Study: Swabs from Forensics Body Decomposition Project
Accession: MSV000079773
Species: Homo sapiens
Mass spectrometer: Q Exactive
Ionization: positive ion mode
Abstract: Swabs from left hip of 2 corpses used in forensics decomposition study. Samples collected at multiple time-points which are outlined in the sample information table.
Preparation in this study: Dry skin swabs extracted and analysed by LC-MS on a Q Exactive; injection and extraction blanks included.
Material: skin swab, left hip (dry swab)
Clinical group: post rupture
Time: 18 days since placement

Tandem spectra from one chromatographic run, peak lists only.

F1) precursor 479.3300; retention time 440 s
98.985   687
100.990   32
124.938   251
142.950   33
200.240   54
311.136   139
479.323   999

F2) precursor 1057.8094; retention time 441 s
98.986   9
200.237   25
311.294   10
312.297   15
313.301   9
773.539   31
774.542   14
1057.809   999

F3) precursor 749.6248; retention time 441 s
200.240   8
479.331   5
749.626   999

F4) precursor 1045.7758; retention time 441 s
79.055   10
81.032   5
81.071   8
95.087   5
98.985   11
105.071   7
117.092   6
159.119   5
283.266   6
284.270   8
479.330   24
480.333   12
789.547   19
1045.776   999

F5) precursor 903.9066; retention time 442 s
200.237   241
270.315   999
271.319   185
311.294   298
312.297   121

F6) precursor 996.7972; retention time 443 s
255.231   110
283.263   999
284.266   186
311.294   175
312.297   40

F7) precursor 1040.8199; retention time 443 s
255.232   273
256.235   46
283.263   999
284.266   185
297.278   87
298.282   65
311.294   360
312.297   125

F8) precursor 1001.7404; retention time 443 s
81.071   6
98.985   22
270.315   34
283.268   12
284.269   9
745.509   25
746.524   11
1001.748   999

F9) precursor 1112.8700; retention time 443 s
283.263   906
284.266   159
311.294   999
312.297   234
1112.876   54

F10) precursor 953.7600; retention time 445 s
81.071   26
87.045   21
95.087   20
101.061   22
115.077   47
117.091   46
283.263   184
284.266   65
297.284   33
298.286   27
311.294   86
312.297   52
313.306   20
953.761   999

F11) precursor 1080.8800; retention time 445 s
283.263   91
311.294   999
312.297   201
339.325   863
340.328   185
367.356   76
1080.891   49

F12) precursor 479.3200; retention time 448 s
98.985   638
124.938   235
200.238   44
311.135   115
479.323   999

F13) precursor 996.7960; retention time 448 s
255.232   215
283.263   999
284.266   199
311.294   270
312.297   82

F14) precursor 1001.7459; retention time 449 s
98.985   30
270.315   23
298.353   10
745.506   22
746.524   11
1001.749   999

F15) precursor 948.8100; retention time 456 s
98.985   148
283.263   90
311.294   999
312.297   217
339.325   922
340.329   219
367.357   76
948.808   46

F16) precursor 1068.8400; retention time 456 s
283.263   999
284.266   179
311.294   994
312.297   217

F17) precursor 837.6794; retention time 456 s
115.076   10
117.091   19
175.133   8
553.407   19
554.409   6
837.678   999

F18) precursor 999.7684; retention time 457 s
79.056   7
95.087   12
98.985   7
121.103   6
270.318   6
283.266   6
311.299   8
312.303   14
715.507   13
999.767   999

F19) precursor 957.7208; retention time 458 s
701.479   22
957.720   999

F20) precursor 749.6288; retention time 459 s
87.045   11
89.061   6
117.092   13
175.135   6
200.240   12
311.300   14
479.332   15
749.626   999

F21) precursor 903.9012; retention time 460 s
200.237   232
270.315   999
271.318   188

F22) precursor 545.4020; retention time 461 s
200.237   999
201.240   153
270.315   158

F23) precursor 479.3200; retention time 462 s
80.948   60
90.977   49
98.985   46
124.938   190
200.237   164
216.922   58
242.284   999
243.287   389
244.227   85
270.315   109
271.318   46
311.135   95
479.323   686

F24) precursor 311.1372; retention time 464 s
90.977   76
124.938   999
137.071   46
142.948   121
184.889   74
254.140   48
271.166   62
311.135   691

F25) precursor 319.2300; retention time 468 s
84.082   118
86.098   126
198.857   115
244.859   476
246.856   239
254.844   419
256.841   239
272.859   999
273.861   121
274.852   731
290.885   157
308.813   164
314.820   189
314.879   270

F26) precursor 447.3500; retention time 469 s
84.082   117
86.098   382
188.928   334
198.910   245
216.923   644
248.903   140
266.913   208
292.840   517
310.846   999
320.836   461
338.805   135
338.840   720
339.109   269
357.119   301

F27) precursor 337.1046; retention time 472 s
149.071   207
164.948   74
213.113   74
228.881   63
246.888   98
248.889   83
272.872   200
274.869   175
290.877   251
292.875   196
296.150   283
314.861   73
315.886   61
337.104   999

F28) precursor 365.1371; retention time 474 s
84.961   188
90.977   329
224.942   127
232.930   118
289.836   136
304.821   106
319.157   268
325.150   171
338.809   238
338.846   162
341.146   141
343.157   129
343.886   152
365.135   999

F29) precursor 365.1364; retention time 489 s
90.977   290
192.912   70
197.026   42
255.023   47
299.134   73
301.146   267
307.140   65
319.163   225
323.135   57
325.148   73
326.827   55
341.146   57
343.163   167
365.135   999

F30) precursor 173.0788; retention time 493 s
90.904   336
92.902   96
113.965   102
122.019   250
130.967   109
131.932   220
133.929   98
148.977   204
149.940   999
149.963   145
150.014   477
151.940   384
167.951   95
173.078   729

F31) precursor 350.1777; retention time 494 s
84.961   51
89.061   53
90.978   77
149.061   89
151.099   46
181.866   45
195.124   50
305.124   50
307.141   388
309.151   622
325.149   54
327.161   999
328.171   241
329.179   84

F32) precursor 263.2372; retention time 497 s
81.070   802
83.086   330
95.086   999
97.102   294
109.101   655
119.086   247
121.101   339
123.118   380
135.117   346
147.119   244
208.886   315
226.893   594
245.226   705
247.242   240

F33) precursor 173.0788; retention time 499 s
90.904   297
92.902   76
109.101   85
119.952   75
122.019   241
131.930   279
133.929   88
148.977   288
149.940   999
149.963   166
150.016   490
151.940   389
167.953   99
173.078   952

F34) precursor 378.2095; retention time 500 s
84.961   42
232.930   109
244.097   72
333.155   114
335.166   389
336.172   48
337.188   590
338.191   202
353.183   117
355.192   999
356.196   272

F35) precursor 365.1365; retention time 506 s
90.978   217
140.069   39
224.949   42
261.035   37
281.124   43
301.150   147
307.139   38
319.163   140
319.198   68
337.209   87
339.225   247
341.148   44
343.162   47
365.136   999

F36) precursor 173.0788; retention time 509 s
90.905   234
109.103   86
122.019   187
130.967   88
131.930   217
133.929   88
148.977   215
149.940   720
149.963   120
150.014   383
151.940   291
167.951   83
167.974   73
173.078   999

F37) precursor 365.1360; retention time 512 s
82.922   29
84.961   26
90.978   99
297.118   33
301.151   51
319.162   150
319.197   38
325.146   47
337.209   54
339.227   199
343.161   45
343.886   41
365.135   999

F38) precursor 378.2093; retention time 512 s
244.098   63
257.087   46
333.157   57
335.166   383
337.187   441
338.190   143
355.193   999
356.196   315

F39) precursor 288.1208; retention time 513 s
84.961   117
90.978   258
124.088   105
192.913   196
208.883   519
226.894   999
236.881   251
237.911   171
248.904   241
254.892   236
256.944   91
264.877   482
266.916   240
282.888   356

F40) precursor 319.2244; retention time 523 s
84.961   531
99.103   562
172.981   666
220.034   534
235.247   511
256.910   811
272.860   681
285.896   638
293.032   520
295.873   999
296.865   826
303.234   711
314.879   676

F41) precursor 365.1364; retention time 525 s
90.978   150
140.069   38
149.025   34
159.018   31
270.997   37
319.161   61
337.210   63
339.224   119
365.136   999

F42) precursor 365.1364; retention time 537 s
84.961   29
89.061   31
90.973   28
90.978   154
254.231   31
299.133   44
301.153   36
319.162   39
337.208   55
339.226   145
341.243   37
365.136   999

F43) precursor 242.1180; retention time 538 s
81.071   77
95.087   67
105.035   999
106.038   97
195.946   52
196.943   68
219.959   77
242.118   333

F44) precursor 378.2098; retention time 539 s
84.955   49
145.086   63
211.047   85
264.919   65
293.991   71
319.158   63
334.166   63
335.173   299
336.871   62
337.180   483
338.191   100
355.193   999
356.203   267
